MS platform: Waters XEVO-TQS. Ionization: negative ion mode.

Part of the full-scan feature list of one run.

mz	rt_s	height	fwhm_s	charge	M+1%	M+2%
76.689	668	2.6e6	42	-	-	-
265.169	668	2.4e6	34	-	-	-
118.881	668	2.4e6	140	-	-	-
77.073	668	2.2e6	42	-	-	-
312.798	668	2.2e6	132	-	-	-
313.246	670	2.7e6	155	-	-	-
297.882	670	2.6e6	24	-	-	-
172.916	670	2.6e6	29	-	-	-
452.286	670	2.4e6	26	-	-	-
297.114	673	9.1e6	158	-	-	-
324.449	673	3.3e6	97	-	-	-
284.694	673	2.6e6	129	-	-	-
341.285	673	2.6e6	42	-	-	-
119.073	673	2.5e6	53	-	-	-
146.859	673	2.4e6	82	-	-	-
76.881	673	2.2e6	100	-	-	-
311.902	676	5.8e6	116	-	-	-
479.619	676	4.3e6	55	-	-	-
179.511	676	3.4e6	37	-	-	-
313.310	676	3.0e6	21	-	-	-
451.774	676	2.9e6	103	-	-	-
227.142	676	2.9e6	90	-	-	-
480.515	676	2.4e6	34	-	-	-
421.176	676	2.3e6	45	-	-	-
240.714	676	2.2e6	13	-	-	-
296.602	678	6.6e6	82	-	-	-
311.582	678	6.5e6	153	-	-	-
326.690	678	3.1e6	148	-	-	-
326.946	678	2.9e6	169	-	-	-
451.902	678	2.9e6	37	-	-	-
327.394	678	2.5e6	76	-	-	-
298.202	678	2.3e6	21	-	-	-
147.115	678	2.2e6	40	-	-	-
327.074	681	3.4e6	113	-	-	-
227.078	681	2.6e6	97	-	-	-
341.349	681	2.4e6	66	-	-	-
421.304	681	2.4e6	58	-	-	-
77.009	681	2.4e6	47	-	-	-
450.942	684	7.3e6	11	-	-	-
312.094	684	6.6e6	90	-	-	-
227.014	684	2.3e6	90	-	-	-
313.374	684	2.2e6	58	-	-	-
340.261	686	3.6e6	145	-	-	-
340.517	686	2.5e6	90	-	-	-
312.990	686	2.3e6	53	-	-	-
269.330	686	2.2e6	42	-	-	-
256.334	689	7.2e6	184	-	-	-
281.301	689	3.0e6	121	-	-	-
118.753	689	2.5e6	45	-	-	-
173.172	689	2.3e6	21	-	-	-
180.087	691	4.0e6	71	-	-	-
327.330	691	3.4e6	100	-	-	-
265.041	691	2.6e6	11	-	-	-
178.422	691	2.5e6	97	-	-	-
310.493	694	6.5e6	87	-	-	-
326.498	694	3.5e6	142	-	-	-
179.831	694	3.1e6	71	-	-	-
480.131	694	2.7e6	40	-	-	-
141.289	694	2.6e6	34	-	-	-
298.330	697	3.0e6	29	-	-	-
241.290	697	2.6e6	32	-	-	-
313.182	697	2.5e6	137	-	-	-
451.390	699	6.2e6	97	-	-	-
281.237	699	3.1e6	105	-	-	-
479.683	699	2.8e6	119	-	-	-
340.965	699	2.7e6	13	-	-	-
209.728	699	2.4e6	40	-	-	-
269.138	702	3.9e6	97	-	-	-
327.202	702	3.6e6	163	-	-	-
227.206	702	2.9e6	26	-	-	-
341.093	702	2.5e6	71	-	-	-
312.670	702	2.4e6	84	-	-	-
297.562	705	3.5e6	74	-	-	-
341.029	705	3.0e6	132	-	-	-
269.266	705	2.4e6	53	-	-	-
146.667	707	3.4e6	66	-	-	-
209.984	707	2.7e6	32	-	-	-
266.961	707	2.6e6	16	-	-	-
180.151	710	3.4e6	113	-	-	-
341.285	710	3.2e6	37	-	-	-
268.946	710	2.6e6	142	-	-	-
420.983	710	2.4e6	61	-	-	-
479.491	713	3.9e6	113	-	-	-
339.877	713	3.8e6	82	-	-	-
95.256	713	2.6e6	42	-	-	-
326.818	713	2.5e6	61	-	-	-
311.838	715	5.5e6	166	-	-	-
339.749	715	4.2e6	182	-	-	-
209.792	715	3.8e6	24	-	-	-
451.646	715	3.3e6	182	-	-	-
310.429	715	2.6e6	32	-	-	-
452.030	715	2.2e6	40	-	-	-
452.158	715	2.2e6	18	-	-	-
325.601	718	7.4e6	103	-	-	-
340.325	718	4.0e6	163	-	-	-
576.020	718	3.2e6	21	-	-	-
340.453	718	2.7e6	61	-	-	-
312.734	718	2.6e6	53	-	-	-
241.226	718	2.6e6	37	-	-	-
61.451	720	3.9e6	50	-	-	-
268.882	720	3.4e6	137	-	-	-
326.882	720	3.1e6	32	-	-	-
327.138	720	3.0e6	79	-	-	-
326.754	720	2.8e6	53	-	-	-
269.010	720	2.8e6	137	-	-	-
327.266	720	2.8e6	97	-	-	-
297.754	720	2.3e6	40	-	-	-
299.162	723	2.4e6	21	-	-	-
340.389	726	5.2e6	32	-	-	-
253.005	726	2.7e6	45	-	-	-
117.281	726	2.4e6	34	-	-	-
339.813	728	4.5e6	108	-	-	-
340.005	728	3.8e6	166	-	-	-
326.561	728	3.4e6	177	-	-	-
266.769	728	2.8e6	29	-	-	-
340.837	728	2.2e6	53	-	-	-
298.074	731	2.9e6	55	-	-	-
266.833	731	2.8e6	61	-	-	-
269.074	731	2.6e6	235	-	-	-
451.710	731	2.3e6	42	-	-	-
296.474	731	2.2e6	21	-	-	-
268.754	731	2.2e6	53	-	-	-
421.240	734	2.5e6	47	-	-	-
312.414	736	3.9e6	61	-	-	-
327.010	736	3.5e6	108	-	-	-
313.310	736	2.3e6	32	-	-	-
296.730	739	8.1e6	69	-	-	-
268.818	739	2.5e6	113	-	-	-
180.087	742	3.4e6	37	-	-	-
284.694	742	3.0e6	11	-	-	-
281.045	742	2.2e6	21	-	-	-
227.270	744	2.6e6	24	-	-	-
326.626	744	2.6e6	97	-	-	-
340.133	747	4.3e6	24	-	-	-
281.173	747	4.1e6	45	-	-	-
284.630	747	3.7e6	55	-	-	-
146.859	747	3.6e6	37	-	-	-
312.478	747	3.5e6	97	-	-	-
313.118	747	2.4e6	87	-	-	-
313.182	747	2.3e6	16	-	-	-
312.542	749	3.3e6	37	-	-	-
146.731	749	2.9e6	105	-	-	-
312.990	749	2.5e6	47	-	-	-
449.597	752	3.6e6	237	-	-	-
326.754	752	2.5e6	21	-	-	-
179.703	752	2.5e6	32	-	-	-
298.970	755	2.3e6	21	-	-	-
118.945	755	2.2e6	26	-	-	-
269.202	757	2.5e6	50	-	-	-
420.919	757	2.5e6	24	-	-	-
313.054	757	2.4e6	50	-	-	-
256.655	760	2.6e6	40	-	-	-
146.603	760	2.2e6	61	-	-	-
632.540	760	2.2e6	45	-	-	-
212.801	763	2.2e6	21	-	-	-
280.725	765	2.8e6	40	-	-	-
266.961	765	2.3e6	42	-	-	-
281.045	765	2.3e6	74	-	-	-
146.539	768	2.7e6	69	-	-	-
161.008	768	2.5e6	16	-	-	-
158.896	768	2.4e6	18	-	-	-
227.142	768	2.3e6	58	-	-	-
312.926	768	2.3e6	11	-	-	-
420.983	768	2.2e6	21	-	-	-
341.157	771	2.4e6	37	-	-	-
179.959	773	3.0e6	87	-	-	-
158.960	773	2.8e6	34	-	-	-
327.266	773	2.8e6	32	-	-	-
227.206	773	2.2e6	34	-	-	-
226.758	773	2.2e6	29	-	-	-
214.978	776	2.5e6	26	-	-	-
632.604	776	2.5e6	90	-	-	-
269.010	781	2.2e6	42	-	-	-
296.474	786	2.3e6	24	-	-	-
364.971	789	2.9e6	26	-	-	-
337.252	789	2.4e6	42	-	-	-
298.650	789	2.3e6	42	-	-	-
340.389	792	3.4e6	61	-	-	-
313.118	792	2.7e6	24	-	-	-
256.655	794	2.4e6	37	-	-	-
169.779	797	3.1e6	24	-	-	-
174.837	797	2.8e6	63	-	-	-
299.034	797	2.6e6	40	-	-	-
94.872	797	2.3e6	34	-	-	-
146.923	800	3.6e6	26	-	-	-
326.626	800	3.1e6	34	-	-	-
420.919	800	2.6e6	24	-	-	-
337.380	800	2.3e6	21	-	-	-
313.182	802	2.5e6	58	-	-	-
313.054	802	2.5e6	16	-	-	-
203.518	802	2.3e6	50	-	-	-
226.758	805	2.4e6	18	-	-	-
180.279	807	3.0e6	26	-	-	-
268.882	807	2.8e6	32	-	-	-
327.394	807	2.3e6	47	-	-	-
284.694	810	2.5e6	63	-	-	-
327.010	813	2.9e6	37	-	-	-
298.778	815	3.3e6	66	-	-	-
147.115	815	2.8e6	34	-	-	-
223.621	815	2.6e6	26	-	-	-
298.458	815	2.4e6	63	-	-	-
193.083	818	2.2e6	13	-	-	-
257.039	821	3.1e6	32	-	-	-
175.221	821	2.4e6	21	-	-	-
156.847	821	2.3e6	50	-	-	-
180.023	823	4.0e6	26	-	-	-
266.833	823	3.1e6	21	-	-	-
218.051	823	2.4e6	53	-	-	-
312.478	823	2.4e6	16	-	-	-
212.993	826	2.8e6	37	-	-	-
312.798	826	2.7e6	50	-	-	-
175.157	826	2.6e6	58	-	-	-
179.831	826	2.5e6	24	-	-	-
180.151	826	2.2e6	32	-	-	-
180.087	828	2.9e6	113	-	-	-
158.832	828	2.4e6	26	-	-	-
200.701	831	3.9e6	50	-	-	-
281.109	834	3.0e6	40	-	-	-
147.179	834	2.6e6	24	-	-	-
179.895	836	2.9e6	47	-	-	-
201.278	836	2.6e6	74	-	-	-
253.005	836	2.3e6	11	-	-	-
217.923	836	2.2e6	40	-	-	-
61.451	839	3.2e6	21	-	-	-
134.887	839	2.6e6	45	-	-	-
179.511	842	4.0e6	42	-	-	-
134.759	842	3.3e6	34	-	-	-
221.892	842	2.5e6	34	-	-	-
298.714	844	2.9e6	58	-	-	-
298.394	844	2.5e6	26	-	-	-
157.103	844	2.5e6	29	-	-	-
313.118	844	2.2e6	34	-	-	-
420.855	844	2.2e6	29	-	-	-
193.019	850	2.7e6	47	-	-	-
218.115	850	2.5e6	32	-	-	-
312.478	852	3.3e6	18	-	-	-
179.703	852	3.0e6	37	-	-	-
312.926	852	2.2e6	32	-	-	-
221.380	855	2.3e6	26	-	-	-
326.690	857	2.3e6	24	-	-	-
160.880	860	2.6e6	47	-	-	-
179.895	860	2.3e6	32	-	-	-
313.054	860	2.2e6	29	-	-	-
134.823	860	2.2e6	29	-	-	-
174.901	863	2.2e6	24	-	-	-
174.837	865	2.9e6	37	-	-	-
156.719	868	3.0e6	40	-	-	-
200.573	868	2.9e6	97	-	-	-
169.715	868	2.8e6	40	-	-	-
221.572	868	2.5e6	16	-	-	-
327.266	868	2.3e6	21	-	-	-
214.338	868	2.3e6	18	-	-	-
284.630	871	4.0e6	13	-	-	-
312.414	876	3.2e6	55	-	-	-
339.941	879	2.6e6	50	-	-	-
327.010	879	2.2e6	26	-	-	-
340.453	881	2.3e6	26	-	-	-
266.961	881	2.2e6	24	-	-	-
221.444	881	2.2e6	29	-	-	-
223.365	884	2.7e6	40	-	-	-
